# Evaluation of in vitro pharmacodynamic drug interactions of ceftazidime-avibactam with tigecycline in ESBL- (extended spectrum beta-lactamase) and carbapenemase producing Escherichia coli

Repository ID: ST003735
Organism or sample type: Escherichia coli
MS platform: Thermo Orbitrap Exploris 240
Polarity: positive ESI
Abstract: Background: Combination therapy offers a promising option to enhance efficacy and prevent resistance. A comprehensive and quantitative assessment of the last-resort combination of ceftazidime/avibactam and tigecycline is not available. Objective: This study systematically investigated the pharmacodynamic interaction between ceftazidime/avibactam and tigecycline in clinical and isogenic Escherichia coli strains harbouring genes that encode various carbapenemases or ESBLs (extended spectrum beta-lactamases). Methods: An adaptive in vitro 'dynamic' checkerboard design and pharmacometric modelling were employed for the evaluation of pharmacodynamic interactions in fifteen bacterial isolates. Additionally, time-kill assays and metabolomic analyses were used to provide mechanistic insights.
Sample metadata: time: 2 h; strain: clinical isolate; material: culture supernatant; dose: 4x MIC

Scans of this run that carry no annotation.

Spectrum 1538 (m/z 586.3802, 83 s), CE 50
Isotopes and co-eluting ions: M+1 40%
MZ | Height
86.0963 | 100
228.4301 | 38
70.0653 | 14
178.0959 | 13
271.6475 | 12

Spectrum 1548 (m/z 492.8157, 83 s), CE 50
MZ | Height
70.0651 | 100
316.7972 | 56
115.9631 | 41
242.1062 | 39

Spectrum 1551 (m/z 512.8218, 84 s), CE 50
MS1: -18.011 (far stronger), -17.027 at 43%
MZ | Height
228.4268 | 100
228.3952 | 25
70.0648 | 14
87.8637 | 10
129.6703 | 9

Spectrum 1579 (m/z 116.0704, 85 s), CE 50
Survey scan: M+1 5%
MZ | Height
70.0650 | 100
116.0705 | 24

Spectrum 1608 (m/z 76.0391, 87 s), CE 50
MZ | Height
76.0392 | 100
59.0677 | 80
65.7914 | 44
58.0649 | 39
66.9135 | 37
50.3176 | 36
73.1478 | 33
59.0476 | 33

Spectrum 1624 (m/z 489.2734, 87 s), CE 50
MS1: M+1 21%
MZ | Height
86.0965 | 100
70.0650 | 91
253.9911 | 38
168.8740 | 33
73.0158 | 32
427.1414 | 30
128.1415 | 28

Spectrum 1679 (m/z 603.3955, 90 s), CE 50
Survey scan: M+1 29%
MZ | Height
86.0964 | 100
129.0547 | 38
72.0807 | 12
139.0928 | 11

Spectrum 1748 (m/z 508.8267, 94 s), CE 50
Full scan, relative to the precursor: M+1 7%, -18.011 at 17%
MZ | Height
228.4168 | 100
318.7937 | 22
70.0652 | 22
209.9774 | 19
54.1105 | 16
58.6384 | 15

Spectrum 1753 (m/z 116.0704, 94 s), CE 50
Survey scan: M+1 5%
MZ | Height
70.0650 | 100
116.0705 | 22

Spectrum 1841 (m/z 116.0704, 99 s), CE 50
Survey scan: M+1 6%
MZ | Height
70.0650 | 100
116.0705 | 23

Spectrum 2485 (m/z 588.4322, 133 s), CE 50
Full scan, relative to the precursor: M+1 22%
MZ | Height
70.0651 | 100
86.0967 | 93
454.0625 | 45
199.1803 | 43
414.9850 | 41
583.2892 | 37
388.4670 | 36

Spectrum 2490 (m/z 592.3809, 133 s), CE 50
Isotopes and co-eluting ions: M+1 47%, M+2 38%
MZ | Height
70.0650 | 100
86.0966 | 44
352.6505 | 37
121.0535 | 36
282.9003 | 35
120.0812 | 34
446.4323 | 33

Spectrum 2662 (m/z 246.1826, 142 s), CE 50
MZ | Height
86.0963 | 100
87.0995 | 61
69.0698 | 3
132.1016 | 2

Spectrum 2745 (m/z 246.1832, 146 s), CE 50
MZ | Height
86.0963 | 100
87.0996 | 61
69.0698 | 3
132.1019 | 2

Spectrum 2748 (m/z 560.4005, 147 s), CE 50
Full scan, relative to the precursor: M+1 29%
MZ | Height
70.0650 | 100
72.0808 | 97
86.0964 | 85
80.9801 | 36
171.1491 | 35
229.1551 | 32

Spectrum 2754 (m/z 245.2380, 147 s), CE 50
MZ | Height
86.0963 | 100
228.4101 | 4
132.1015 | 2

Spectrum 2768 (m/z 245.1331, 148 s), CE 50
MZ | Height
86.0963 | 100
228.4123 | 5
132.1022 | 2

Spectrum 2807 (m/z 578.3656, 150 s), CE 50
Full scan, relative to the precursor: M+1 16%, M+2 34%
MZ | Height
228.4168 | 100
70.0650 | 26
228.3634 | 25
228.3208 | 17
79.4558 | 15
408.0449 | 15
228.4704 | 15
230.4218 | 14
188.3838 | 14
69.7954 | 14
80.1955 | 14
211.6313 | 13
420.2734 | 13
173.3788 | 12

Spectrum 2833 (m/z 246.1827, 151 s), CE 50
MZ | Height
86.0963 | 100
87.0996 | 67
69.0699 | 4
132.1021 | 2
70.0731 | 2

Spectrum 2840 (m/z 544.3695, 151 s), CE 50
MZ | Height
70.0651 | 100
86.0964 | 78
229.1550 | 29
72.0808 | 28

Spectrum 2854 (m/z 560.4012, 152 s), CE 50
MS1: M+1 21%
MZ | Height
70.0652 | 100
72.0807 | 80
86.0967 | 58
440.7934 | 32
385.3318 | 29
88.8601 | 27
309.8972 | 27
171.1482 | 27

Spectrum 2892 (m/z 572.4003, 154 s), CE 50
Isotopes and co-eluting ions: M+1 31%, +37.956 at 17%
MZ | Height
86.0966 | 100
70.0652 | 77
72.0805 | 33
215.9066 | 27
139.1235 | 25

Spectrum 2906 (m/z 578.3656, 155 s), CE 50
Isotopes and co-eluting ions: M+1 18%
MZ | Height
70.0651 | 100
72.0814 | 43
237.0247 | 33
395.3952 | 30
210.9609 | 30
86.0967 | 29

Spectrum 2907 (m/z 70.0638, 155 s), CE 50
MZ | Height
70.0650 | 100
43.0542 | 1
68.0494 | 1

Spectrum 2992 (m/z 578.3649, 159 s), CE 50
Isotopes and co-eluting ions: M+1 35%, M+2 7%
MZ | Height
228.4178 | 100
70.0651 | 16
86.0966 | 16
94.6604 | 8
114.3254 | 8
82.4045 | 7
76.6390 | 7
67.9486 | 7
62.6046 | 6

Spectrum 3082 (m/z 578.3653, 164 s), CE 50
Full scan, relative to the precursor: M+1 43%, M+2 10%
MZ | Height
70.0650 | 100
86.0967 | 82
470.4975 | 54
72.0805 | 40

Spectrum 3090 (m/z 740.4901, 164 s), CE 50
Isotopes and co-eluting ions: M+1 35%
MZ | Height
228.4283 | 100
169.1341 | 40
228.3974 | 25
197.1293 | 25
94.7583 | 13
448.8630 | 13
125.5713 | 11

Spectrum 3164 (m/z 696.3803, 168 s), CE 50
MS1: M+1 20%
MZ | Height
228.4246 | 100
228.3784 | 39
169.1332 | 18
228.4800 | 18
111.4352 | 15
375.1341 | 13

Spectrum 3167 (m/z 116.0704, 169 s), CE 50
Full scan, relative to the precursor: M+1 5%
MZ | Height
70.0650 | 100
116.0704 | 22

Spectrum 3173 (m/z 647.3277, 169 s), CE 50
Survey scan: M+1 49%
MZ | Height
86.0965 | 100
70.0652 | 87
166.0875 | 49
161.9281 | 40
286.3483 | 40
325.1779 | 36

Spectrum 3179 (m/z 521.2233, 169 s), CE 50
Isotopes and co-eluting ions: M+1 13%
MZ | Height
228.4179 | 100
150.9332 | 16
233.1348 | 16
68.4123 | 14
310.8496 | 14
347.5949 | 13

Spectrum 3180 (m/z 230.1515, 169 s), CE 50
MZ | Height
70.0650 | 100
71.0683 | 54
86.0963 | 4
72.0806 | 3

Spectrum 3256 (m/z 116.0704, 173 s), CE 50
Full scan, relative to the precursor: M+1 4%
MZ | Height
70.0650 | 100
116.0705 | 21

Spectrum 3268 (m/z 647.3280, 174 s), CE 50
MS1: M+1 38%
MZ | Height
86.0959 | 100
70.0650 | 93
311.2961 | 48
152.9139 | 46
519.7233 | 45
246.7449 | 43
564.3383 | 42
166.0870 | 41
71.9286 | 38
88.8891 | 38

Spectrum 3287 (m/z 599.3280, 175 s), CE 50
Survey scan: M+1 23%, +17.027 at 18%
MZ | Height
70.0651 | 100
86.0964 | 50
340.0594 | 39
588.9523 | 38

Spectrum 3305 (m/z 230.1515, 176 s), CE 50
MZ | Height
70.0650 | 100
71.0683 | 49
86.0964 | 4
87.0995 | 3

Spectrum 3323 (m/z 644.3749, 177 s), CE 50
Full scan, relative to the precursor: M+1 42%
MZ | Height
70.0652 | 100
110.0715 | 84
251.1503 | 58
326.8194 | 36
275.0027 | 33
283.9728 | 33
363.6596 | 33

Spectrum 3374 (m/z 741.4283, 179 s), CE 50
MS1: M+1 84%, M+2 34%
MZ | Height
110.0713 | 100
251.1503 | 85
229.1553 | 67
86.0966 | 58
272.9250 | 52
447.1676 | 37
689.2294 | 35

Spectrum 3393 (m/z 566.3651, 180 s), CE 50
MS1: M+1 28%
MZ | Height
228.4032 | 100
228.4349 | 63
90.4448 | 28
70.0647 | 27
184.4285 | 24
281.1002 | 23
231.6607 | 23

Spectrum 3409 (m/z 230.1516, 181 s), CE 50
MZ | Height
70.0650 | 100
71.0683 | 50
86.0963 | 5
72.0807 | 3

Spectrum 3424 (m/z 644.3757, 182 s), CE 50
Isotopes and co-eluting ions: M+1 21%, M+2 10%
MZ | Height
251.1496 | 100
70.0650 | 73
110.0711 | 65
419.1995 | 30

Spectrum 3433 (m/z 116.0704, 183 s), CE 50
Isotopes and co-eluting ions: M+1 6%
MZ | Height
70.0650 | 100
116.0704 | 22

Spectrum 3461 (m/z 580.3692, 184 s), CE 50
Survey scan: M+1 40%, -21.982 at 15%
MZ | Height
70.0652 | 100
120.0804 | 72
168.9294 | 42
346.7482 | 42

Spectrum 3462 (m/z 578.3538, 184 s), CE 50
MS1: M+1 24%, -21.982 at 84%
MZ | Height
70.0651 | 100
393.7473 | 17
116.0693 | 17
149.1558 | 16

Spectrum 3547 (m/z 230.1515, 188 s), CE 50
MZ | Height
70.0650 | 100
71.0683 | 53
86.0964 | 4
116.0706 | 2

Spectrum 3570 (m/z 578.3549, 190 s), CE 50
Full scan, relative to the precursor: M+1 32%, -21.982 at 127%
MZ | Height
70.0650 | 100
120.0811 | 22
122.8786 | 20
72.0810 | 20

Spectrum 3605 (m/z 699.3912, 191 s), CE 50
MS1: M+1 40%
MZ | Height
229.1546 | 100
116.0707 | 52
86.0965 | 34
135.0799 | 13

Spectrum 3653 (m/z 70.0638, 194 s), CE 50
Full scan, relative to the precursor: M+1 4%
MZ | Height
70.0650 | 100
43.0542 | 1
68.0494 | 1

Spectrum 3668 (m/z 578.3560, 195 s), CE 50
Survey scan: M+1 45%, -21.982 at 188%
MZ | Height
228.4056 | 100
70.0651 | 59
228.4375 | 45
72.0808 | 26
85.7858 | 14
73.6998 | 12
75.6002 | 12
71.3291 | 11
361.9407 | 10
73.3433 | 10

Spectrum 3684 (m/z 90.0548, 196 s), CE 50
MZ | Height
44.0494 | 100
90.0549 | 5

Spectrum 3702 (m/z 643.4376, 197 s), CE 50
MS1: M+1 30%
MZ | Height
86.0960 | 100
70.0651 | 77
72.0807 | 77
116.0707 | 59
185.1651 | 29

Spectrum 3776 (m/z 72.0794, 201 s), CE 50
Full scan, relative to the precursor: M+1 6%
MZ | Height
72.0807 | 100
55.0542 | 90
57.0572 | 13

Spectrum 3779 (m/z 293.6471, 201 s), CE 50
MZ | Height
57.0700 | 100
97.0656 | 60
53.9089 | 58
125.1027 | 50

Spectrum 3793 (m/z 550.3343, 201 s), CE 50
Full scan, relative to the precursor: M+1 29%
MZ | Height
228.4120 | 100
173.2169 | 32
62.5503 | 31
228.4384 | 30
84.0107 | 28
181.6692 | 28
417.6169 | 28
112.9770 | 28

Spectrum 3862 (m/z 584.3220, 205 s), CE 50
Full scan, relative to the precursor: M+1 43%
MZ | Height
228.4067 | 100
70.0653 | 26
348.4911 | 16
79.0322 | 16
203.8420 | 15

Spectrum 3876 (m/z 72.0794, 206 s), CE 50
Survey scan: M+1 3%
MZ | Height
55.0541 | 100
72.0807 | 93
57.0572 | 15

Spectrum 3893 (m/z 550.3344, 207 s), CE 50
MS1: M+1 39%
MZ | Height
228.4166 | 100
235.1183 | 39
93.3117 | 32
381.4770 | 28
264.0871 | 26
298.6487 | 25
60.5515 | 25
72.6183 | 24

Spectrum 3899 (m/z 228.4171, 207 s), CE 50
MZ | Height
70.0650 | 100
86.0962 | 3
211.1440 | 2
116.0705 | 2

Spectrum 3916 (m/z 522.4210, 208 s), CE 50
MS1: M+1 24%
MZ | Height
104.1069 | 100
60.0806 | 6

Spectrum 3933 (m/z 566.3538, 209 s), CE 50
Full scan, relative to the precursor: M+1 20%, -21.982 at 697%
MZ | Height
228.4169 | 100
104.1071 | 39
120.0810 | 31
63.1199 | 14
387.1292 | 14

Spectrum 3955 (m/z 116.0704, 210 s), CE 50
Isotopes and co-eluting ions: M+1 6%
MZ | Height
70.0650 | 100
116.0705 | 22

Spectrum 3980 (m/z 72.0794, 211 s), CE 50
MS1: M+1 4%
MZ | Height
55.0541 | 100
72.0806 | 90
57.0572 | 15

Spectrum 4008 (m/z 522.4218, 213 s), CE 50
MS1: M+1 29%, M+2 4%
MZ | Height
104.1069 | 100
60.0807 | 5
